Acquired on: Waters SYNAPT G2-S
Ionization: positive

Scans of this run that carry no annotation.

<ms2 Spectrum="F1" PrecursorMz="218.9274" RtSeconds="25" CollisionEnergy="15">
<mz>56.9642 130.9240 132.9038 139.9572 150.9151 151.9221 165.0700 186.9314 191.9389 206.0939</mz>
<intensity>22 48 100 34 32 80 48 28 25 37</intensity>
</ms2>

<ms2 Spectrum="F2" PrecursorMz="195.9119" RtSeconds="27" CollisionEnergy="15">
<mz>112.9778 117.9361 118.1329 120.9516 123.0384 132.9026 132.9088 138.9600 149.9072 174.8253 180.9063</mz>
<intensity>77 36 90 49 41 42 54 100 54 56 38</intensity>
</ms2>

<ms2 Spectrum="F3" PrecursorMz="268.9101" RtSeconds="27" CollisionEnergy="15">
<mz>84.0817 121.9513 132.9030 132.9071 147.8897 157.8946 172.0097 183.9953 192.8699 210.8809 228.8905 228.8956 231.8824 237.8941</mz>
<intensity>28 25 31 24 28 25 47 31 100 87 45 25 27 34</intensity>
</ms2>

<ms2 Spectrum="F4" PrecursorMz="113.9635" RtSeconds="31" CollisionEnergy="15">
<mz>50.9441 70.9898 98.9700 101.0826 102.8525</mz>
<intensity>31 33 100 38 38</intensity>
</ms2>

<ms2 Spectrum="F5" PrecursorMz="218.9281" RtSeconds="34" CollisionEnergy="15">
<mz>122.9827 127.8895 132.9030 132.9073 135.0836 141.0693 143.0738 149.9285 150.9099 151.9221 169.9295 198.9717 203.0682 205.1006</mz>
<intensity>35 33 23 35 65 39 67 42 47 100 32 44 47 30</intensity>
</ms2>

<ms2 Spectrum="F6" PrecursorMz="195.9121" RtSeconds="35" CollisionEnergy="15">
<mz>81.8745 87.0086 101.1172 109.1134 120.8335 121.0844 126.9712 128.9019 132.9071 151.0065 152.9896 156.0773 158.1606 178.8176</mz>
<intensity>77 42 75 38 29 100 34 66 54 38 45 31 30 51</intensity>
</ms2>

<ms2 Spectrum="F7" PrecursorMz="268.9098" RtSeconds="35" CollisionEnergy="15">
<mz>126.8761 149.9073 150.9129 153.8656 170.8643 192.8705 209.8762 210.8808 224.0062 228.8919 230.8867 245.1044 251.0128 254.0047</mz>
<intensity>45 54 48 56 25 49 33 100 27 70 57 36 38 30</intensity>
</ms2>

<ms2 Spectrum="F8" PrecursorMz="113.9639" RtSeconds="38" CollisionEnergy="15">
<mz>53.0018 81.9491 95.1301 96.0498 107.8569</mz>
<intensity>52 100 32 96 33</intensity>
</ms2>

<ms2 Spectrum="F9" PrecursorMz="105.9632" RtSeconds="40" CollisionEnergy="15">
<mz>104.1571</mz>
<intensity>100</intensity>
</ms2>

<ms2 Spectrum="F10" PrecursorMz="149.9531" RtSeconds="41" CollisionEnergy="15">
<mz>98.0978</mz>
<intensity>100</intensity>
</ms2>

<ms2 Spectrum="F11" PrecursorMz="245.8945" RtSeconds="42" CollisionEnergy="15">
<mz>177.0597</mz>
<intensity>100</intensity>
</ms2>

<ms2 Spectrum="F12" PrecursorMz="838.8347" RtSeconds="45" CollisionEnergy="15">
<mz>134.0186 176.0420 191.0368 200.0399 218.9319 256.9530 263.0117 269.9908 338.0399 348.0946 369.7607 541.9197 584.9150 708.0845</mz>
<intensity>83 69 77 74 88 83 89 100 94 76 63 58 55 58</intensity>
</ms2>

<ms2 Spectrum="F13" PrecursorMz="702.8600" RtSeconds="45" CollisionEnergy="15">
<mz>95.9355 169.9832 191.0396 214.0093 247.9286 281.9897 338.0350 359.0850 411.0381 411.7813 472.0320 479.2870 573.6473 585.8660</mz>
<intensity>29 100 30 22 20 18 63 17 18 21 18 21 19 18</intensity>
</ms2>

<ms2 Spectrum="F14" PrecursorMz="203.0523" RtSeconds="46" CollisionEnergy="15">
<mz>84.0436 84.0790 87.0361 108.9434 127.9681 142.9815 158.0809 176.1889 203.0493</mz>
<intensity>50 58 56 61 67 100 89 56 50</intensity>
</ms2>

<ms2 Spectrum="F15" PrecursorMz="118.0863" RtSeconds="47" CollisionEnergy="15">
<mz>55.7640 80.4759 118.0869</mz>
<intensity>49 29 100</intensity>
</ms2>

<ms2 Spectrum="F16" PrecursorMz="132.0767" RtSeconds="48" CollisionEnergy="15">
<mz>114.0664 124.1988 128.3961</mz>
<intensity>92 100 78</intensity>
</ms2>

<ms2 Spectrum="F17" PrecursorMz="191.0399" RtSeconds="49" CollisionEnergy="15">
<mz>89.9218 109.9047 114.9634 126.1004 131.9272 131.9512</mz>
<intensity>86 51 54 54 54 100</intensity>
</ms2>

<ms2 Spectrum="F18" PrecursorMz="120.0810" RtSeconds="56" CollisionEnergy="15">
<mz>51.9489 77.0378 91.0550 103.0565 120.0785</mz>
<intensity>25 65 38 34 100</intensity>
</ms2>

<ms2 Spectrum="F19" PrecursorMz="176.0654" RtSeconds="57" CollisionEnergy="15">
<mz>121.0887 135.9290 136.0244 157.0713</mz>
<intensity>35 41 33 100</intensity>
</ms2>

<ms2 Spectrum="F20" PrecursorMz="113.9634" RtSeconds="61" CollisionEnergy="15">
<mz>91.0502 91.0551</mz>
<intensity>88 100</intensity>
</ms2>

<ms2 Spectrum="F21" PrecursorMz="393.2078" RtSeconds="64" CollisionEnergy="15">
<mz>84.9589 98.9734 201.0070 214.9695 230.0717 233.8351 239.8102 246.8485 271.8524 316.7706 317.9932 320.8263 324.0317 393.2069</mz>
<intensity>1 1 1 1 1 1 1 1 1 1 1 2 1 100</intensity>
</ms2>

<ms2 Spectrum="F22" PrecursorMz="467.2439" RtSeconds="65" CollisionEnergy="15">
<mz>97.9669 142.9999 149.9271 192.8236 199.8297 217.0419 244.9290 254.9589 269.0811 289.7662 307.8679 452.4525 467.2375 467.2475</mz>
<intensity>5 6 5 5 5 5 6 11 5 8 5 5 86 100</intensity>
</ms2>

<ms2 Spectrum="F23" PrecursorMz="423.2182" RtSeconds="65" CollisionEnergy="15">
<mz>130.0670 165.0029 210.0152 217.2062 219.0157 219.9286 262.9843 263.9464 282.0357 283.0364 292.8995 329.8603 423.2119 423.2212</mz>
<intensity>8 10 12 9 8 9 7 14 7 9 8 8 85 100</intensity>
</ms2>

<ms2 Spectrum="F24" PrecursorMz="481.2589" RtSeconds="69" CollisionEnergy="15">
<mz>184.9808 218.8254 235.8656 242.8006 275.9104 276.7639 313.7863 315.7561 381.1655 481.2594</mz>
<intensity>1 1 1 1 1 1 1 1 1 100</intensity>
</ms2>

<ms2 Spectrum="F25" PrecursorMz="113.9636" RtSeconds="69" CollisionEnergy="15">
<mz>72.9368</mz>
<intensity>100</intensity>
</ms2>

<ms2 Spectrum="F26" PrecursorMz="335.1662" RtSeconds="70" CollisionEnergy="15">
<mz>95.0150 151.1219 164.9193 173.8636 176.8968 191.8329 191.9411 198.9281 204.8321 225.9302 235.7684 236.8268 252.8314 335.1681</mz>
<intensity>18 38 20 25 19 23 23 36 17 21 18 20 21 100</intensity>
</ms2>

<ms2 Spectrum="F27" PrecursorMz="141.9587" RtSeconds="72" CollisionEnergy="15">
<mz>90.0410 90.0479 91.0545 103.0585 104.0119 115.0521 117.0592 127.0547 140.0509</mz>
<intensity>26 41 32 28 53 100 66 26 36</intensity>
</ms2>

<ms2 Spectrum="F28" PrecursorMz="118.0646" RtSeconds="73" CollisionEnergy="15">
<mz>104.0558 118.0655</mz>
<intensity>100 93</intensity>
</ms2>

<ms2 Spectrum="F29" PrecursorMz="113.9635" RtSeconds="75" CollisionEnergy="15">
<mz>113.1231</mz>
<intensity>100</intensity>
</ms2>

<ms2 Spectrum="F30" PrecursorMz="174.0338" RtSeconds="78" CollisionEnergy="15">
<mz>70.0647 72.9374 92.9051 97.9702 102.0605 112.9685 113.9626 114.9578 120.9517 145.0863</mz>
<intensity>29 22 100 24 56 35 33 18 33 32</intensity>
</ms2>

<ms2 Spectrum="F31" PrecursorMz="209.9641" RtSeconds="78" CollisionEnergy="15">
<mz>111.8909 114.9445 127.9855 130.9321 132.9052 134.9010 162.9122 182.0935</mz>
<intensity>10 12 9 14 100 11 8 8</intensity>
</ms2>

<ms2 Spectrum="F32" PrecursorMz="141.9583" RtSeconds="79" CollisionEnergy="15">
<mz>56.9435 61.9969 81.9499 83.0030 98.0102 99.9262 105.0214 106.9119 115.0480 115.0545 117.0558 136.9537</mz>
<intensity>47 40 31 45 29 60 42 32 22 100 39 39</intensity>
</ms2>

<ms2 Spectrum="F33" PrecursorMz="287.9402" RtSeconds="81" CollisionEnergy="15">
<mz>67.0531 72.9366 83.9296 132.9018 149.9098 150.9147 156.8892 172.8635 184.8851 209.8691 210.0522 216.1367 227.8840 267.9538</mz>
<intensity>40 35 27 100 43 75 23 34 27 31 64 27 28 27</intensity>
</ms2>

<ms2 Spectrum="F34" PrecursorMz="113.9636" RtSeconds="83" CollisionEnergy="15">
<mz>50.0326 50.5823 50.7728 53.4019 54.6411 56.4170 66.3025 69.5243 71.6003 74.4773 86.6430 102.3388 109.4807 113.9644</mz>
<intensity>92 52 58 72 40 100 55 35 47 92 95 57 60 40</intensity>
</ms2>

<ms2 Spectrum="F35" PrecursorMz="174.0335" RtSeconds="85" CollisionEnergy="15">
<mz>72.9365 76.0177 89.9632 92.9003 112.9662 118.0576 131.0706 148.9359 149.9180 156.9622 158.9558 164.0407</mz>
<intensity>37 38 60 38 86 72 34 34 28 100 54 30</intensity>
</ms2>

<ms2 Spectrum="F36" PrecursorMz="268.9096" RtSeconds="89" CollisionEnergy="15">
<mz>130.9816 132.9030 136.0599 149.9072 150.9123 168.9187 192.8718 193.8681 210.8787 210.8844 210.8901 213.8717 228.8902 246.8970</mz>
<intensity>18 100 68 27 16 15 59 15 40 27 14 14 18 16</intensity>
</ms2>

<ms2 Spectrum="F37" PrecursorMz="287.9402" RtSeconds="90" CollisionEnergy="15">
<mz>113.9765 132.9057 150.9133 151.9214 156.8905 166.9294 168.9254 170.0302 185.9297 205.8631 210.8842 221.8690 227.8848 230.8889</mz>
<intensity>27 46 72 33 43 23 26 33 37 38 100 31 42 33</intensity>
</ms2>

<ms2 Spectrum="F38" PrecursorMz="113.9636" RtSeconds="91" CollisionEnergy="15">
<mz>51.0424 51.8985 57.9124 78.0340 88.0862 94.0581</mz>
<intensity>51 70 44 37 80 100</intensity>
</ms2>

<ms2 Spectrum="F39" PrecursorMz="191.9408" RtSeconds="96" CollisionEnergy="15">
<mz>107.0513 132.9035 133.0020 134.0589 134.8927 135.0444 135.0565 150.9140 151.1782 168.9240 175.9663</mz>
<intensity>44 100 13 11 14 33 13 57 18 14 17</intensity>
</ms2>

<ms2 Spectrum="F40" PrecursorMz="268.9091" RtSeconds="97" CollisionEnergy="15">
<mz>113.9755 116.0700 132.9035 136.0619 137.0663 140.9796 149.9075 150.9123 168.9277 190.9298 194.9355 210.8747 210.8821 228.8913</mz>
<intensity>17 18 66 30 20 18 38 100 25 24 34 13 76 17</intensity>
</ms2>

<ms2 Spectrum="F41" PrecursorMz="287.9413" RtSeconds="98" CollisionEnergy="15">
<mz>113.9757 130.9772 130.9815 132.9041 150.9139 168.9227 169.9349 192.8663 209.8720 210.8797 227.8854 228.8909 229.8891 250.9021</mz>
<intensity>21 38 20 46 41 21 30 34 100 23 40 36 27 21</intensity>
</ms2>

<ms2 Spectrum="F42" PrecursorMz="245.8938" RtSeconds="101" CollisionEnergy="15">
<mz>100.9551 111.0083 124.9661 126.9687 130.0093 132.9066 147.9133 149.9072 150.9122 164.9272 169.8709 190.0262 190.9364 212.9425</mz>
<intensity>26 46 42 39 26 100 26 50 31 26 84 53 35 43</intensity>
</ms2>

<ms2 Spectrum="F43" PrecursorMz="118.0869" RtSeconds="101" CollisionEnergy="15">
<mz>63.0950</mz>
<intensity>100</intensity>
</ms2>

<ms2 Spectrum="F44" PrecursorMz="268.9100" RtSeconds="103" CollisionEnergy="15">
<mz>132.9048 136.0599 140.9186 149.9055 150.9139 152.9194 155.8603 163.1156 168.9251 173.9282 192.8695 210.8843 211.2209 212.0280</mz>
<intensity>100 35 11 13 39 18 11 13 19 18 18 58 19 16</intensity>
</ms2>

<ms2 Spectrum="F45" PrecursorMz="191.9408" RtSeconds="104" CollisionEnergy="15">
<mz>107.0470 107.0524 110.9708 116.9301 132.9053 132.9680 134.8926 135.0428 150.9068 150.9168 162.8912</mz>
<intensity>33 21 19 56 100 14 14 59 18 47 12</intensity>
</ms2>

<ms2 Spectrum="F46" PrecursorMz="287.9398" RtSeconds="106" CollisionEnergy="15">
<mz>95.9889 132.9036 140.8951 142.8702 192.8695 192.9106 209.8554 209.8721 211.8689 212.2208 227.8848 228.1935 228.8833 268.8512</mz>
<intensity>16 31 18 16 45 20 16 100 19 28 18 18 26 20</intensity>
</ms2>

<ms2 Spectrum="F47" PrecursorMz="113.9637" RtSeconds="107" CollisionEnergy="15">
<mz>58.9531 67.0036 67.0993 69.9002 73.9689 74.9614 75.0759 108.1444</mz>
<intensity>100 83 46 47 63 80 56 71</intensity>
</ms2>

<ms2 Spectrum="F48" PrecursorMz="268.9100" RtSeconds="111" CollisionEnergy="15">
<mz>113.9764 130.9077 132.9027 133.9046 134.9005 150.9132 168.9274 173.0761 176.9693 192.8684 194.8663 210.0893 211.8883 225.8740</mz>
<intensity>49 43 100 68 43 85 44 44 32 63 39 39 40 65</intensity>
</ms2>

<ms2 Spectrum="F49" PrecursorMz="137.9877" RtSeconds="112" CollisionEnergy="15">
<mz>98.9601 116.9708</mz>
<intensity>32 100</intensity>
</ms2>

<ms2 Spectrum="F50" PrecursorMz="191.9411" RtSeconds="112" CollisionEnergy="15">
<mz>78.0419 107.0490 112.9010 132.9028 135.0434 135.9279 150.9153</mz>
<intensity>20 100 26 87 72 16 16</intensity>
</ms2>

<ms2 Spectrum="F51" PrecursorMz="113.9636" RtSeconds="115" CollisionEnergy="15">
<mz>51.0222 66.9912 67.9948 69.8929 70.0596 74.9237 78.0649 90.9282</mz>
<intensity>52 30 42 42 53 30 100 34</intensity>
</ms2>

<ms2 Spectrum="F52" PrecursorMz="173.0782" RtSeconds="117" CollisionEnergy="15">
<mz>101.0759 102.0362 131.0860 167.8221</mz>
<intensity>100 63 42 88</intensity>
</ms2>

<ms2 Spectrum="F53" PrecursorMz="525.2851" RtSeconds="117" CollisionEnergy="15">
<mz>79.0549 85.0847 172.8623 288.1465 345.2668 355.2314 383.7249 393.7585 404.7809 434.9076 445.9421 457.8818 505.1000 525.2853</mz>
<intensity>3 5 2 2 3 5 2 2 5 2 2 2 2 100</intensity>
</ms2>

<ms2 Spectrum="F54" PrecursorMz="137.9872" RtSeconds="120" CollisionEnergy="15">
<mz>52.3055 88.4065 98.9634</mz>
<intensity>67 52 100</intensity>
</ms2>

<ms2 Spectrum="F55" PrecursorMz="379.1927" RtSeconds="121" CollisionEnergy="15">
<mz>140.9162 171.8579 201.0643 222.8429 233.9526 238.8761 260.9483 281.8017 295.7945 297.7975 315.1777 334.1867 342.8257 379.1927</mz>
<intensity>2 2 2 3 3 2 2 2 2 2 2 2 2 100</intensity>
</ms2>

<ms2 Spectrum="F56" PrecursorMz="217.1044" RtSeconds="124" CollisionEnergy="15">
<mz>88.9550 112.9895 118.9188 132.9055 136.0206 144.0789 148.9161 156.9714 177.0661 189.1236 194.9068 196.9182 204.8059 207.1806</mz>
<intensity>38 35 76 55 36 62 47 55 52 67 100 45 55 55</intensity>
</ms2>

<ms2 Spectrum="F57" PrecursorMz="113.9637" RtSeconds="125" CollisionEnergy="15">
<mz>71.4787 89.0395 91.2525</mz>
<intensity>54 57 100</intensity>
</ms2>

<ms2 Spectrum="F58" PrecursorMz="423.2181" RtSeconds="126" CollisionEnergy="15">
<mz>130.0682 246.9016 282.8179 298.8008 364.8732 396.8045 399.3673 423.2176</mz>
<intensity>1 1 1 1 1 1 1 100</intensity>
</ms2>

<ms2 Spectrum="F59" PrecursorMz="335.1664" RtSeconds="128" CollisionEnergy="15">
<mz>157.0772 168.9235 171.8581 215.0560 217.1771 221.9602 226.2832 232.8013 233.8596 250.3016 295.1956 313.3366 327.0042 335.1675</mz>
<intensity>2 2 3 2 3 2 3 2 4 2 3 2 2 100</intensity>
</ms2>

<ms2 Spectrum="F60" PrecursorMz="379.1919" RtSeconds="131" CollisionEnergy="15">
<mz>73.0961 90.0207 179.9307 195.0895 241.9761 278.9743 280.8705 290.8422 316.7860 316.9723 350.3158 356.7922 358.0524 379.1921</mz>
<intensity>1 1 1 1 1 1 1 1 1 1 1 1 1 100</intensity>
</ms2>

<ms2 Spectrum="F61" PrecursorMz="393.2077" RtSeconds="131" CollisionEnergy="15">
<mz>83.0601 100.9882 208.8388 246.8303 289.0946 294.3076 304.1387 307.1015 307.1130 331.0040 341.6813 346.3705 368.7090 393.2086</mz>
<intensity>2 2 2 2 2 3 3 2 2 2 2 2 2 100</intensity>
</ms2>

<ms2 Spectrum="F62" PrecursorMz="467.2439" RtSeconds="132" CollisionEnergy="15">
<mz>215.9704 221.8338 231.9493 266.9603 306.0034 324.0560 373.2205 373.3437 390.1948 411.7224 416.8649 424.0103 452.4151 467.2433</mz>
<intensity>1 1 1 1 1 1 2 1 1 1 1 1 1 100</intensity>
</ms2>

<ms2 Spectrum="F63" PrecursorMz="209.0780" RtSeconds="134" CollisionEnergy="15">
<mz>113.8962 116.9354 132.9036 149.9050 149.9100 150.9144 151.0160 151.0393 151.9000 151.9093 167.9195 167.9300 170.9938 194.9109</mz>
<intensity>34 24 100 63 41 78 34 25 14 33 24 15 20 16</intensity>
</ms2>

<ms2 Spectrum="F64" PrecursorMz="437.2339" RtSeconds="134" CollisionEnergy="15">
<mz>88.0391 263.0845 339.8318 367.0616 437.2337</mz>
<intensity>1 1 1 1 100</intensity>
</ms2>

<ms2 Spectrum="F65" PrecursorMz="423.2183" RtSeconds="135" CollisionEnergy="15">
<mz>115.8766 157.9872 200.8913 278.7305 348.2870 373.7876 377.2182 399.8316 405.7718 423.2183</mz>
<intensity>1 1 1 1 1 1 1 1 1 100</intensity>
</ms2>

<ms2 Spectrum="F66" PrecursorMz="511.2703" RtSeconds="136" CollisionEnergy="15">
<mz>185.8318 240.2866 350.9154 354.0082 394.2054 405.3173 409.7309 417.1775 427.8668 470.8774 471.8135 475.1653 506.6695 511.2699</mz>
<intensity>1 1 1 2 1 1 1 1 2 1 1 1 1 100</intensity>
</ms2>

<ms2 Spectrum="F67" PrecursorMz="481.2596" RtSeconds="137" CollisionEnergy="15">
<mz>481.2597</mz>
<intensity>100</intensity>
</ms2>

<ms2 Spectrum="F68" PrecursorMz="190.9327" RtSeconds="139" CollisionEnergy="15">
<mz>70.9420 83.9522 88.0206 92.0752 120.9742 132.8977 132.9024 135.0436 143.0824 149.9503 162.9206 174.1018</mz>
<intensity>82 44 100 44 56 95 23 44 74 56 53 44</intensity>
</ms2>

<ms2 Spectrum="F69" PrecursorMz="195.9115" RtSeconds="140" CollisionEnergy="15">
<mz>59.0682 69.9962 96.9615 115.9636 117.9349 120.9498 124.1110 138.9548 150.9173 154.9095 155.0246 165.9194 172.0356 181.0954</mz>
<intensity>55 48 100 76 69 55 97 59 52 72 90 66 86 55</intensity>
</ms2>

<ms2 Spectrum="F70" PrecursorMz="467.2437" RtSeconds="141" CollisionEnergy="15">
<mz>351.2654 437.9823 467.2435</mz>
<intensity>1 1 100</intensity>
</ms2>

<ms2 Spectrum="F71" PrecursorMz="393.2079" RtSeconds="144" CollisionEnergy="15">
<mz>144.9529 169.0775 202.0725 267.2237 277.7883 299.7405 305.3029 313.1736 334.2576 346.6797 359.1004 376.0128 382.7665 393.2077</mz>
<intensity>1 1 1 1 1 1 1 1 1 1 1 1 1 100</intensity>
</ms2>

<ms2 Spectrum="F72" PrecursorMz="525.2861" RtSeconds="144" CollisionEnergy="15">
<mz>86.0959 128.0546 191.1699 253.0581 264.0781 269.8045 342.1827 361.7865 384.2198 417.2888 453.1499 459.5128 504.3295 525.2860</mz>
<intensity>1 1 1 1 1 1 1 2 1 1 1 1 1 100</intensity>
</ms2>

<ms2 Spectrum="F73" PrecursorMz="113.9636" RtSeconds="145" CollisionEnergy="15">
<mz>65.3408 86.2215</mz>
<intensity>90 100</intensity>
</ms2>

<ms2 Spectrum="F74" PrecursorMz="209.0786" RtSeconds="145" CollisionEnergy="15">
<mz>54.0346 90.0147 121.9524 131.0897 132.9055 139.9654 149.9049 150.9127 151.9007 167.9144 168.9145 168.9261 185.9243 190.9327</mz>
<intensity>11 11 11 11 100 13 58 61 9 18 12 19 11 11</intensity>
</ms2>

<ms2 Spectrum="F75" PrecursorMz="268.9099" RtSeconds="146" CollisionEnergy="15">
<mz>72.9361 132.9044 150.9124 155.8603 173.8680 181.0162 186.8790 189.8789 190.8722 194.9086 199.9755 212.8746 225.0782 233.0414</mz>
<intensity>42 31 27 29 54 43 36 35 31 69 100 33 36 39</intensity>
</ms2>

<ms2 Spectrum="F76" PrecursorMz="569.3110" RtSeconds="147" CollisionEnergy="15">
<mz>107.0630 283.1053 311.1750 340.0208 347.3321 374.0382 398.8376 410.0587 422.9531 443.0059 454.9191 463.8220 499.1505 569.3107</mz>
<intensity>1 1 1 1 1 1 1 1 1 1 1 1 1 100</intensity>
</ms2>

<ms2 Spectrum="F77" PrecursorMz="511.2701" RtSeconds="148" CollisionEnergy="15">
<mz>211.0169 239.8938 299.8967 313.2520 320.3961 325.9225 362.2169 411.8272 416.6864 421.7387 454.3340 463.3914 477.3031 511.2697</mz>
<intensity>1 1 2 1 2 1 1 1 1 1 1 1 1 100</intensity>
</ms2>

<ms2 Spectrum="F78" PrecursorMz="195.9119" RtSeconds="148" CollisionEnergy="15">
<mz>72.9362 89.9409 91.0583 113.9850 117.9305 117.9373 128.0493 138.9640 153.9507 163.0234 164.0612</mz>
<intensity>97 38 62 41 51 57 100 54 54 51 73</intensity>
</ms2>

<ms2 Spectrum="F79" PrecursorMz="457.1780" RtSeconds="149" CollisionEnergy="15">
<mz>146.9275 165.0129 188.9733 238.8606 317.9456 343.7100 356.1324 358.7641 393.0424 396.7874 421.2089 421.7986 422.7373 457.1780</mz>
<intensity>13 6 7 6 6 7 5 5 4 5 8 4 8 100</intensity>
</ms2>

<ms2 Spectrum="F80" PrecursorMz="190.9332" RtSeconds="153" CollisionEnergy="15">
<mz>77.0384 107.0512 132.9022 132.9861 132.9906 135.0451 150.9153 151.1707</mz>
<intensity>25 54 100 44 16 31 90 28</intensity>
</ms2>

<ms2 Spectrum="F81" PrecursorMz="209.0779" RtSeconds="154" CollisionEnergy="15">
<mz>72.9358 84.9625 120.9548 121.9536 128.9019 132.9044 133.9048 140.9805 149.9072 150.9064 151.9034 152.9112 168.9167 168.9226</mz>
<intensity>10 8 41 11 11 100 14 10 97 10 9 10 11 31</intensity>
</ms2>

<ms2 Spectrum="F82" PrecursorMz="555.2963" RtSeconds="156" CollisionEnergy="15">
<mz>271.2178 328.7575 336.7623 336.8821 356.1735 360.3659 394.1023 436.3919 478.7070 478.7772 491.9085 536.9565 551.2970 555.2948</mz>
<intensity>5 3 6 4 3 4 3 4 5 4 4 6 8 100</intensity>
</ms2>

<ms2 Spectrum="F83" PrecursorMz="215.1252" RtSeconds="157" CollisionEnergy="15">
<mz>69.0123 96.9615 111.0308 114.9355 128.0027 129.9113 132.9001 155.8647 156.0854 162.9839 175.9505 203.0381</mz>
<intensity>39 64 44 100 61 81 97 42 39 67 44 89</intensity>
</ms2>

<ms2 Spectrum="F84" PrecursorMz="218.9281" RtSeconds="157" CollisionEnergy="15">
<mz>98.9612 116.0635 117.0655 121.0831 128.0619 140.9581 150.9151 151.9223 176.8964 183.7759 204.0764 217.0888</mz>
<intensity>14 29 19 31 97 19 41 20 19 100 28 19</intensity>
</ms2>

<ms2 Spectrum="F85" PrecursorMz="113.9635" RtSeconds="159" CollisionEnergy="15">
<mz>50.0868</mz>
<intensity>100</intensity>
</ms2>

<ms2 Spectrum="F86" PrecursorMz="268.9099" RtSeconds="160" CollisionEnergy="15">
<mz>55.9360 111.9925 116.0705 130.9071 139.8648 153.0215 159.0702 175.2004 186.8849 190.8739 192.8839 200.9527 210.8838 261.7679</mz>
<intensity>39 50 65 43 48 41 59 52 46 48 72 54 100 50</intensity>
</ms2>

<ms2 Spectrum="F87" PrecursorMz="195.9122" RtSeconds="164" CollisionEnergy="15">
<mz>78.0426 89.9399 108.0533 113.9648 120.9534 121.9506 136.0941 138.9519 138.9595 161.9100 180.0822 184.1112</mz>
<intensity>23 26 43 76 26 35 49 100 20 26 30 31</intensity>
</ms2>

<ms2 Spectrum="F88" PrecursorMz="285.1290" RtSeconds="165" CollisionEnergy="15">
<mz>72.0452 127.9076 147.9974 189.7914 192.8709 200.9652 201.8849 209.8723 210.8685 227.8829 228.8797 250.8976 270.8911 274.9092</mz>
<intensity>5 6 6 7 17 6 10 100 11 28 7 6 5 7</intensity>
</ms2>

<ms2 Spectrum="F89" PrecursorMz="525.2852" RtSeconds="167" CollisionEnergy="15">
<mz>525.2856</mz>
<intensity>100</intensity>
</ms2>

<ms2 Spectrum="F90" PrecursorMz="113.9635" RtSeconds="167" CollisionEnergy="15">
<mz>54.6707</mz>
<intensity>100</intensity>
</ms2>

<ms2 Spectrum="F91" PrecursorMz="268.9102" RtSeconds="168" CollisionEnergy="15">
<mz>72.9368 84.9577 133.9013 139.0049 171.9372 182.9366 185.0462 187.8786 193.2287 200.9709 210.9192 213.0702 246.9006 247.1497</mz>
<intensity>35 61 33 33 35 57 38 53 50 38 40 42 100 57</intensity>
</ms2>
